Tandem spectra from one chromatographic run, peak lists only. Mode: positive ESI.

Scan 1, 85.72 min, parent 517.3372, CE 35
ProductMz  Intensity
=====================
253.0582   408
255.1076   411
273.1579   333
327.3805   307
331.3524   504
333.3581   294
337.0956   346
361.3224   292
367.3759   469
387.4517   363
391.4052   300
407.2991   791
425.3843   1310
426.4642   293
443.3857   1002
447.4828   346
461.4514   378
462.3747   429
463.2337   272
471.4074   486
473.4457   1143
480.5213   462
481.4327   963
485.2915   322
487.1639   290
499.3520   10000
502.2022   590
508.2188   444

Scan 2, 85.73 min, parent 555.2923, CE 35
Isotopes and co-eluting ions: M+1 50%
ProductMz  Intensity
=====================
248.9487   279
265.2105   390
275.1408   446
280.2379   804
307.1861   521
316.3316   285
334.3884   351
343.3913   444
351.2482   481
367.2942   647
371.3400   1353
375.2656   298
379.1214   335
382.9515   312
391.1382   457
404.2668   421
405.2111   385
409.2046   426
481.6544   1713
493.3539   305
495.3265   823
497.5070   350
508.8547   282
509.5651   419
518.4075   1027
536.5152   10000
537.5422   6460
545.7510   575

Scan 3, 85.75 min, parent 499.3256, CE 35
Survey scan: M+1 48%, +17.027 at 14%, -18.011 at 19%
ProductMz  Intensity
=====================
161.1619   323
173.1001   383
199.2018   312
201.1253   558
243.0953   339
245.2716   1285
261.3046   364
275.2584   436
287.2443   304
303.2865   319
305.3185   917
317.3875   631
329.3329   436
333.3005   353
335.3819   1047
337.4030   10000
343.3050   688
347.2966   804
353.3766   1451
365.3452   568
371.2814   2050
379.3335   335
389.2746   870
407.3643   1056
427.4001   834
445.4456   3469
463.4348   3022
481.4922   4390

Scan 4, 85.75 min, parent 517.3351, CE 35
ProductMz  Intensity
=====================
185.0478   388
211.0772   338
255.0839   311
271.2281   316
275.1684   392
292.0811   439
302.1118   334
310.7255   281
311.3693   288
315.0855   299
337.1964   743
345.1804   428
351.4075   338
355.3989   583
366.9954   423
379.4666   366
389.4752   412
404.3267   283
407.3506   421
425.3957   2329
443.3865   2238
461.5176   300
473.3995   491
481.2805   542
487.3079   479
498.5964   1636
499.4606   10000
507.4665   275

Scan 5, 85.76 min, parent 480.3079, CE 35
ProductMz  Intensity
=====================
287.2827   107
289.3422   149
297.1832   157
308.2688   155
317.3186   132
339.3184   8066
419.2554   886
422.6524   106
435.3381   155
444.8779   125
461.6855   1351
462.2895   10000
463.3576   248
471.3521   173

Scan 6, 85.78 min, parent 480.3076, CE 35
ProductMz  Intensity
=====================
265.0741   134
294.9816   102
308.3696   155
336.9357   102
339.3652   7456
419.1015   715
422.4349   195
448.9718   134
462.2060   10000
463.1819   140
471.8159   144

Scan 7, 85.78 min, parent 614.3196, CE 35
ProductMz  Intensity
=====================
261.2245   1210
279.2726   1050
303.1361   1017
317.0370   1102
369.2529   1235
377.2334   977
413.3606   1231
425.0208   1090
428.2922   1092
435.5204   983
464.0841   3813
475.8135   1148
500.2381   1209
539.4179   2426
544.4938   3003
545.4500   5781
546.5424   5273
553.3516   1721
555.6668   1608
567.2768   2886
568.2887   4834
573.1119   1770
577.5274   1060
579.5510   2089
581.6956   997
595.5507   10000
596.4590   5742
597.3235   3586

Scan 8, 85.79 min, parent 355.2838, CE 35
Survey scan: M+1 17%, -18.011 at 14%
ProductMz  Intensity
=====================
149.0237   486
156.9774   250
163.1110   257
165.1001   318
175.0829   367
177.1562   197
179.0875   237
189.1055   298
193.1161   280
197.1164   272
199.0410   237
203.1127   212
245.2773   3430
247.2657   587
257.1325   203
263.2255   6094
265.2891   803
267.0906   680
281.2186   995
285.0173   342
313.3713   1495
314.0423   1691
319.3458   495
323.3011   203
327.3874   427
331.1750   534
331.9081   326
337.3035   10000

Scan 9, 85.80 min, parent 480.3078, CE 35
ProductMz  Intensity
=====================
221.2422   107
227.1411   157
308.2636   189
339.3958   8228
419.1419   827
437.4593   128
443.1808   145
444.3537   106
449.4811   120
457.7066   118
461.6546   625
462.3392   10000
463.2322   168

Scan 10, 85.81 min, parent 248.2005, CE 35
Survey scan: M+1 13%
ProductMz  Intensity
=====================
104.9996   4971
106.0519   1256
121.9940   10000
123.0778   2771

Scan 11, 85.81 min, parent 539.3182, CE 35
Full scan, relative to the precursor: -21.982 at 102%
ProductMz  Intensity
=====================
203.0701   4753
259.0666   6250
260.2193   714
281.3259   775
339.3539   534
351.1334   1461
355.6675   1289
357.1357   741
363.1929   525
365.2602   779
367.0616   577
371.0809   645
377.3613   2876
383.2559   1278
389.1512   1515
407.2904   580
421.3254   1388
441.3046   608
458.2806   732
477.2221   621
479.2953   1782
481.4345   2603
493.2205   1092
495.0568   762
502.9944   1290
520.6389   729
521.4230   10000
530.5537   763

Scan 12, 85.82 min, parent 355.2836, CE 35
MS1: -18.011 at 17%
ProductMz  Intensity
=====================
121.0957   308
123.1213   244
149.1414   663
151.0570   219
157.0493   280
161.1527   249
165.1648   319
175.0839   361
179.0787   274
189.1134   336
193.1750   215
225.0416   290
243.0150   302
245.2698   4197
247.2792   409
253.1083   250
255.1291   215
263.2317   6650
267.1040   871
273.1215   251
281.1623   1085
283.1311   291
295.3553   336
319.3782   330
327.3433   727
330.9534   453
331.8190   407
337.2960   10000

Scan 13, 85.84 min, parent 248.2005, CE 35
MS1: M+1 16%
ProductMz  Intensity
=====================
104.9978   4978
106.0613   1461
122.0025   10000
123.0962   3093

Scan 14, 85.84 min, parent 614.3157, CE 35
ProductMz  Intensity
=====================
381.2358   952
396.2557   849
423.3876   701
429.7950   1753
436.4106   1053
464.1071   3289
480.4804   764
488.9410   812
524.2797   785
528.2188   1179
533.2428   1070
539.3710   829
544.3954   2651
545.5264   10000
546.3853   3774
548.1818   706
553.5341   1871
554.6526   927
567.2624   1714
568.3098   1508
569.9338   1242
572.9968   1584
579.5756   862
585.4427   1312
595.3179   4846
596.5569   5117
597.4195   1171
604.1064   762

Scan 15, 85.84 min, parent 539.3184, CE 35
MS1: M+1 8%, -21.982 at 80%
ProductMz  Intensity
=====================
184.9850   3411
195.1233   979
203.0650   3899
259.1526   2499
300.2828   1201
327.2174   1006
339.3326   2142
341.2919   1230
349.1875   2288
355.3801   2369
367.2029   944
377.3908   2700
404.8981   1274
420.8323   1456
429.4631   1104
449.3300   1237
465.1056   1675
471.5029   1107
479.3140   2153
481.3987   1216
503.5145   2433
505.5229   928
507.4471   1511
509.4662   1044
517.8927   1232
520.8073   6699
521.4901   10000
522.3098   1902

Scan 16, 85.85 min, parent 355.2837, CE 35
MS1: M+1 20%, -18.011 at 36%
ProductMz  Intensity
=====================
149.1736   190
163.0640   197
171.1549   204
175.1336   382
177.0485   190
179.0553   475
189.1257   254
191.1562   172
198.9550   191
205.1826   179
207.2510   262
225.0968   277
245.2229   2705
257.2751   289
263.2130   5205
265.3098   933
267.1184   550
268.2910   185
271.3142   174
281.2435   701
285.0170   188
309.2609   322
313.7240   2686
319.3173   252
331.0212   270
331.8174   267
336.3143   1595
337.3819   10000

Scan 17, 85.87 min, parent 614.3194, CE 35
ProductMz  Intensity
=====================
328.2511   1035
333.2701   640
349.3816   714
388.4766   629
393.3475   616
414.9909   652
420.3699   680
427.5008   614
463.9507   2678
473.0520   778
480.1298   1101
501.2555   745
525.5545   726
529.5373   776
539.4898   572
540.5251   858
544.6650   2258
545.5248   10000
546.4846   5107
553.7018   591
557.6907   1489
567.3304   1000
568.4719   1338
572.9621   1171
582.5200   697
595.4209   8579
596.4201   5498
597.3552   1385

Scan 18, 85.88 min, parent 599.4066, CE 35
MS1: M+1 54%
ProductMz  Intensity
=====================
188.9434   653
203.1243   669
209.0289   732
221.1606   4753
233.1295   1161
259.1873   589
275.2668   913
287.3450   602
293.2303   641
299.1753   1094
301.1075   1154
311.2975   652
364.3531   692
373.1434   749
377.4493   626
391.4521   730
419.3445   867
441.4232   623
449.2551   1549
489.4519   812
507.3974   9399
515.5957   836
525.4372   720
539.1951   810
555.7147   792
563.3790   1816
580.7973   2915
581.4533   10000

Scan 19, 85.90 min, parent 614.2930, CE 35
ProductMz  Intensity
=====================
228.7829   450
232.1850   438
255.2427   622
278.8245   464
409.3233   518
415.1556   539
418.3654   477
434.1177   443
463.0677   685
464.1741   2245
497.2484   831
501.3660   582
521.4243   609
544.3469   1172
545.4053   10000
546.4683   3994
551.2759   784
554.5580   505
555.4172   525
567.3051   2275
568.1601   901
570.3878   449
572.9127   1903
578.7895   797
580.3455   619
587.5496   505
595.4273   4729
596.4887   2588

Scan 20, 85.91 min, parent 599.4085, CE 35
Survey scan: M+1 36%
ProductMz  Intensity
=====================
203.2173   814
207.0219   1456
215.1814   535
221.1670   3042
233.1912   1148
235.1354   546
237.1326   487
249.0925   1039
263.2476   787
275.3197   645
287.1836   800
299.1838   1044
313.3246   609
343.2027   521
364.4409   663
381.1125   689
391.3921   2520
415.1763   991
423.4494   670
439.5102   516
441.4056   1620
449.3566   3030
507.3623   10000
553.2377   762
563.5085   1708
567.3740   851
580.5853   1569
581.4800   8691

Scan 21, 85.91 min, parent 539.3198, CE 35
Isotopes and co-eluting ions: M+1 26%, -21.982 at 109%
ProductMz  Intensity
=====================
185.0876   1864
203.1414   3972
205.2334   1361
226.0064   2076
258.9755   6128
269.1388   1628
303.1265   1941
307.2469   1766
333.3207   1682
335.2870   1454
355.0663   2384
357.1948   1427
377.3866   2156
387.3940   1464
389.1964   2057
407.1700   1783
458.2430   1508
459.7848   1818
465.3697   2085
468.2899   1974
478.0649   1511
481.3807   1526
493.4223   1968
503.0951   2067
509.2194   2067
510.8551   1819
520.6324   3140
521.4208   10000

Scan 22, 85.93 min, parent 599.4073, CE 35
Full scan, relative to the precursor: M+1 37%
ProductMz  Intensity
=====================
209.0877   828
221.1400   4355
222.9300   527
247.0786   813
285.3574   733
287.2178   1124
299.0265   608
311.0811   897
335.2708   627
341.1890   579
349.3509   1033
361.2291   660
368.2383   717
373.3536   634
377.4543   844
391.3850   1456
441.2620   581
443.2327   638
448.7048   664
449.3643   1464
507.3782   10000
525.4090   621
537.5015   539
538.2119   616
553.8372   561
563.3641   1274
580.7044   2052
581.4648   7324

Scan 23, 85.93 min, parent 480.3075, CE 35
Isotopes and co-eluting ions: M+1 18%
ProductMz  Intensity
=====================
232.8321   275
234.2442   170
278.2228   212
307.2134   268
309.2524   376
317.2789   731
327.2768   130
331.1430   254
335.3865   314
339.3381   5381
340.3817   5542
342.1080   141
349.2765   186
354.2347   242
381.2409   233
382.3913   131
393.2080   148
396.3382   164
419.1504   612
420.1702   551
423.2090   356
435.2141   156
437.2581   274
438.2312   153
445.1410   202
447.4747   449
462.3061   5747
463.3494   10000

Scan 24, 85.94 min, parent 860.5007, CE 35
ProductMz  Intensity
=====================
491.6782   1394
549.4626   3171
551.7311   2225
634.4045   1707
671.4599   1425
677.5177   2039
680.7955   2012
683.6592   3992
688.5314   1594
689.5114   1614
694.7081   1681
695.9770   1479
698.4825   1608
715.5095   3564
716.8848   1600
760.7546   1750
761.8888   1604
767.6339   1398
785.7292   1582
793.0049   4053
805.6326   1442
807.1131   1772
811.4305   2832
814.0176   1448
816.7421   2452
833.5068   2228
842.2019   10000
842.8358   9126

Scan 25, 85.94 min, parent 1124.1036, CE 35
ProductMz  Intensity
=====================
479.5397   693
597.3389   562
599.5161   540
666.8636   269
683.7653   770
725.7001   622
786.4431   2734
797.5754   760
805.5069   537
813.1541   720
815.6858   1542
863.0024   626
878.5977   1348
890.8936   1605
909.9104   2158
955.7233   384
959.5063   360
961.5699   545
981.7659   851
991.9666   1866
1046.6266  485
1061.5149  1609
1063.8694  1941
1076.8881  315
1080.5890  1572
1087.3789  1409
1104.2449  1368
1105.6610  10000

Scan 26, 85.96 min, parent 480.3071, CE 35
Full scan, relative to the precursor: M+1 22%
ProductMz  Intensity
=====================
199.1903   148
232.9809   136
259.2190   124
265.2381   447
294.1680   120
307.1974   197
308.1913   176
309.2106   570
317.1913   237
318.1752   192
339.4104   5522
340.3355   4802
341.2769   230
363.1145   187
379.3932   164
407.2293   140
419.0179   260
420.2502   259
421.4250   284
435.3471   282
437.0495   437
438.2027   206
439.4332   181
447.1439   260
449.4936   121
462.2816   5474
463.2664   10000
464.1171   146

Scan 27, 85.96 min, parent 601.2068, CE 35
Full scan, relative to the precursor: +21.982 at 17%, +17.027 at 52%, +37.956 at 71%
ProductMz  Intensity
=====================
207.0954   908
221.1588   2098
222.2308   1465
232.9921   1159
286.3226   895
300.1436   786
301.1683   1366
311.3330   2039
341.8975   851
378.2404   1151
391.8069   1542
415.4816   748
428.3566   1296
429.2612   779
450.0657   2223
451.0562   2666
457.3273   884
507.5626   1813
508.4265   4873
509.3199   1069
512.6940   1068
515.3025   1243
554.8249   1477
555.5099   2085
564.6177   1866
568.6801   969
582.4753   10000
583.4785   7524

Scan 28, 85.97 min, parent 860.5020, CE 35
ProductMz  Intensity
=====================
290.8105   4590
447.0520   2161
480.3221   2074
501.4563   2842
534.5230   2124
536.2944   2769
548.6105   3149
551.4750   6182
616.6474   5903
642.5749   1965
651.5203   3770
686.7602   3843
697.4860   4229
704.1464   2959
707.4977   2688
715.7866   3069
720.1513   3003
761.7191   2358
771.8699   2935
787.4836   2734
799.6285   1992
813.8860   5771
822.0721   3569
823.5931   3892
838.7272   2462
841.4825   3689
842.2543   10000
843.1559   2200

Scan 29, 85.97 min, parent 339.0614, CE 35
ProductMz  Intensity
=====================
109.0341   517
121.0984   696
123.0452   1155
136.9721   527
149.1658   1262
163.0455   840
171.0736   988
173.0113   472
176.8077   1230
197.0116   474
203.0681   581
213.2137   513
241.1479   876
257.2021   556
264.2979   736
270.1778   479
281.0601   781
282.2587   606
283.2024   507
295.3036   636
297.1758   655
298.0487   1004
303.3062   3120
311.0259   1556
320.2596   3589
321.2287   10000
322.1776   488
323.3751   594

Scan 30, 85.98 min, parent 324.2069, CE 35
ProductMz  Intensity
=====================
212.1426   348
268.1535   10000
306.2571   185

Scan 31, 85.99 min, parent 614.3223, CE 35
ProductMz  Intensity
=====================
229.2163   790
232.9059   471
297.3693   399
306.3400   394
395.7410   440
403.1620   444
430.4789   1147
435.1775   476
462.3821   439
463.3256   1089
464.2689   1232
479.2883   778
539.4784   485
544.6219   2412
545.4944   10000
546.4550   2366
558.9370   472
567.3060   778
568.3240   624
569.7834   822
570.9164   612
573.0148   1115
578.5778   430
579.7528   532
583.4420   453
595.4907   3176
596.6507   2277
597.4745   399

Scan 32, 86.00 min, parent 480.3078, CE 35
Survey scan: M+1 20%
ProductMz  Intensity
=====================
256.2203   154
265.0463   125
266.2231   176
293.0502   157
301.0951   185
307.2081   138
309.2548   315
317.2617   257
321.2412   241
331.3460   304
339.3129   4084
340.4198   7476
363.3219   185
371.3674   136
383.2031   175
389.8102   282
411.2497   180
419.2932   461
420.3040   610
421.3631   361
436.2599   155
437.4412   247
440.1861   299
450.2472   188
462.2323   4521
463.2271   10000
464.0398   174
472.2372   257

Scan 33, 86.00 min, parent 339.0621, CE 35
ProductMz  Intensity
=====================
109.0297   634
121.1606   865
135.1749   806
147.1152   526
149.1441   1663
161.0626   680
163.1600   513
171.0843   1107
177.0341   619
203.2105   992
223.1905   509
241.0109   556
245.2361   908
257.2457   553
278.2352   501
279.1772   800
281.2557   491
282.2589   955
283.2347   556
292.2507   527
297.2450   1454
298.1169   650
303.3107   2203
310.6959   704
311.3011   674
320.3562   5332
321.2849   10000
322.3879   609

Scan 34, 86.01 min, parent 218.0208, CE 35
ProductMz  Intensity
=====================
160.9708   229
161.9799   1949
189.9980   10000
201.9050   106

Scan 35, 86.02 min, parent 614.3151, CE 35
ProductMz  Intensity
=====================
311.3514   654
347.3707   336
395.9039   575
401.4443   424
440.1777   330
443.9393   381
448.5441   405
463.9618   1847
470.1541   612
481.7092   341
505.4283   475
525.3571   507
532.1423   328
544.1919   1030
545.4434   10000
546.5312   3738
551.0612   370
553.4443   1072
567.4219   601
570.8232   509
572.9062   1743
577.2429   405
578.3246   1428
579.2673   1254
580.3077   421
582.0943   511
595.4490   3733
596.7065   1566

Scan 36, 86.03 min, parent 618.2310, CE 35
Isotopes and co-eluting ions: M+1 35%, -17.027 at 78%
ProductMz  Intensity
=====================
221.1511   963
375.3292   2659
385.3487   1062
392.8290   887
393.4824   945
401.4116   946
407.0322   1039
426.9617   912
433.9604   839
467.2977   2798
470.2073   1328
493.6661   887
519.4674   1566
525.6287   1236
526.5078   1281
537.3384   1843
538.4852   942
540.2666   918
549.3962   1071
555.3005   979
571.4417   1749
572.2163   879
574.3725   1136
581.9720   2344
582.6833   1143
585.2033   956
599.4743   10000
600.5189   6377

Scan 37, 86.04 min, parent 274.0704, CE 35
ProductMz  Intensity
=====================
133.0796   547
135.1698   601
144.0689   638
147.1759   907
152.8293   703
156.9112   945
161.0250   1597
163.1123   879
173.0428   911
187.1338   1816
189.1694   654
198.0375   553
198.8786   577
203.2272   1367
213.0787   1108
217.2351   1823
228.2106   1373
231.1974   3552
232.1479   1667
233.0559   814
234.1268   662
237.1855   1089
246.2872   2524
255.1851   4041
256.1991   10000
257.0287   876
259.2523   1490
261.8640   615

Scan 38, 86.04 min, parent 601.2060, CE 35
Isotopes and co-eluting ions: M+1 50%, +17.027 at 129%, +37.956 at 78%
ProductMz  Intensity
=====================
209.1755   1024
221.1986   2566
222.1848   1449
233.1157   1158
268.0959   930
275.2240   770
301.0003   1786
351.2452   909
373.3266   942
377.3399   1079
383.2180   1239
391.4103   1183
398.7484   932
420.4476   1432
450.4901   2725
451.3524   1958
471.3277   870
485.4421   707
490.4783   750
503.4438   833
507.6024   4470
508.5329   10000
555.0624   2128
564.5084   1654
565.7608   960
582.5312   8389
583.4543   4966
584.2805   767

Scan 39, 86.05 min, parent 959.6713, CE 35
ProductMz  Intensity
=====================
299.0102   3774
363.2249   8081
426.1829   4624
480.4313   3005
525.2854   8003
589.5325   3186
605.4252   4680
639.3629   3657
670.3602   3967
671.7855   3882
681.4678   7021
726.3697   3804
743.7879   3496
747.3599   6475
751.2619   3442
775.6481   3572
787.3514   10000
789.4267   4407
817.6354   5337
833.2283   4272
845.6392   6641
859.6015   7500
896.9996   2971
900.1476   8203
913.8747   2783
915.5110   6416
941.4834   7983
942.4157   6875

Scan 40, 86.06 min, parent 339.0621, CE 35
ProductMz  Intensity
=====================
109.1160   834
123.0734   537
147.0100   521
163.1346   662
177.2275   773
191.1893   478
203.0486   860
223.0312   699
241.0248   897
243.2016   572
245.2390   565
247.2335   742
252.1926   416
255.2739   735
257.2469   553
265.3086   1443
271.1544   412
279.0498   626
282.8981   1857
295.2095   461
296.2640   545
297.3482   688
303.1960   1681
307.2137   713
311.2579   997
320.2786   3760
321.3654   10000
322.2605   663

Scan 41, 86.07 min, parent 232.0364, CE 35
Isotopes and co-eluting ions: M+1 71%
ProductMz  Intensity
=====================
173.0238   550
216.9661   10000
218.0465   952

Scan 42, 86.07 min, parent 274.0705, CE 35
ProductMz  Intensity
=====================
95.0471    1003
145.1126   2646
146.9948   1099
149.9810   1812
158.9871   1093
161.0605   3706
171.0095   1945
185.1762   1179
203.1269   1230
211.1598   1379
215.0979   1439
217.1574   2438
218.0756   1162
227.2656   1438
230.1540   2571
231.1953   7124
232.2034   1741
232.8951   2336
237.9971   1484
241.0777   2035
245.2106   2056
246.0835   5703
253.0985   4587
255.2513   10000
256.0840   7402
257.1759   1433
259.2281   2338
264.9268   1199

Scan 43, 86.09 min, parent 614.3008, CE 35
ProductMz  Intensity
=====================
311.1388   425
367.2369   786
381.4444   437
395.7155   835
403.6723   405
426.3234   396
429.4086   1135
431.2454   338
463.8692   1232
470.4268   1755
515.4079   676
522.4478   314
525.3395   576
543.2944   562
544.2952   2406
545.4692   10000
546.5352   4504
555.0044   417
567.7382   570
569.3247   446
571.4224   536
572.9561   2549
576.1891   403
577.3914   789
578.9363   1656
595.4501   4319
596.4435   1541
597.4822   536

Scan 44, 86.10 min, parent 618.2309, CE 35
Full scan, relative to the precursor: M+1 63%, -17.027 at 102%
ProductMz  Intensity
=====================
221.1435   1216
281.2351   1560
300.7513   1713
325.3577   1388
355.2264   1505
375.3525   1015
393.4532   2148
407.3182   1772
409.4342   977
425.3329   1271
433.2171   1016
468.4185   1082
479.6627   1418
484.2412   1127
517.4205   1838
525.4285   2250
526.1242   1129
527.1881   1919
529.5273   987
537.2874   1798
556.8645   1830
572.3968   1039
573.5836   1528
581.5484   1508
582.4323   1913
586.9425   1238
599.4057   10000
600.4336   8813

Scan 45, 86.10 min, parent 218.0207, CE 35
ProductMz  Intensity
=====================
161.1262   260
161.9887   1962
189.9780   10000

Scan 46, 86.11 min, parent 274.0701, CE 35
ProductMz  Intensity
=====================
135.1372   1365
143.1169   1792
143.9330   3057
171.0821   1440
174.0325   1997
176.1579   1110
188.1767   925
199.2499   1752
203.0851   2271
203.9115   1011
205.0832   2781
214.2715   1378
217.1581   1247
218.1999   1240
229.1933   1023
231.1806   4338
232.9074   4304
238.1276   1158
244.0941   1615
246.0454   5117
253.0366   1016
255.2822   8970
256.2132   10000
257.2442   963
258.2999   1935
259.1467   1399
261.9131   2593
264.8743   2316

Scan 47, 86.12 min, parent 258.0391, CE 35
ProductMz  Intensity
=====================
83.0071    2722
131.0990   2089
133.0608   1594
157.1509   1185
158.8815   2805
173.0687   2542
183.1450   1235
188.2202   1153
198.0754   1462
201.0866   5435
213.2626   2651
214.2486   2408
215.1498   2927
216.1768   3396
217.0435   10000
224.2810   1567
225.2072   1241
228.1807   1549
229.1644   4814
230.2729   3667
235.0036   5776
239.1196   9731
240.1919   9023
242.2593   1577
243.2162   3750
243.8991   1252
248.2001   1469
249.0807   1869

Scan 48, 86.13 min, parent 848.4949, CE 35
ProductMz  Intensity
=====================
430.2020   2825
450.2332   3267
463.2288   1913
491.5003   3396
507.4594   2661
549.5903   1940
588.5146   2971
622.7046   3208
633.5562   3923
647.5483   1843
660.4881   2283
684.4595   3538
699.3667   2439
705.7628   2854
716.6785   1731
721.5352   4426
729.6072   2157
733.8203   1984
744.4762   1780
789.5574   3330
791.9515   1814
801.5126   1729
802.1219   4033
804.7232   2196
810.5627   3386
829.5660   5298
830.2505   10000
830.8691   4246

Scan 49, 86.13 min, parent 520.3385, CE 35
ProductMz  Intensity
=====================
184.1091   3730
272.2657   392
280.2713   164
324.0696   205
333.1793   120
336.2855   182
368.3831   236
370.1175   544
391.3809   146
396.4714   173
400.6859   273
421.6953   144
446.2288   128
453.4842   123
462.0015   118
465.9581   157
474.3499   344
475.2112   255
476.1896   417
483.5245   135
486.3303   565
488.3239   145
492.6586   171
501.3499   522
502.4761   10000
503.5600   565
505.2438   273
511.5181   133

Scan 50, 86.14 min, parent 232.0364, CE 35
ProductMz  Intensity
=====================
173.0247   618
205.0649   122
216.9728   10000
218.0683   1068

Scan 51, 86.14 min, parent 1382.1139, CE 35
ProductMz  Intensity
=====================
710.5856   9331
863.0526   3057
880.5146   3853
1014.1306  4172
1025.4657  6787
1041.0189  3591
1056.9543  3093
1104.2202  3796
1119.1417  6914
1294.2581  6094
1323.2173  7778
1345.1841  4473
1353.5430  1112
1363.8535  10000

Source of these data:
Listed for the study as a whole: Petroselinum crispum, blank sample
Acquired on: LTQ-FT (Thermo Fisher Scientific)
Sample: cultivar: Paramount; organism: Petroselinum crispum; tissue: shoot
Data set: LC-MS analysis of parsley
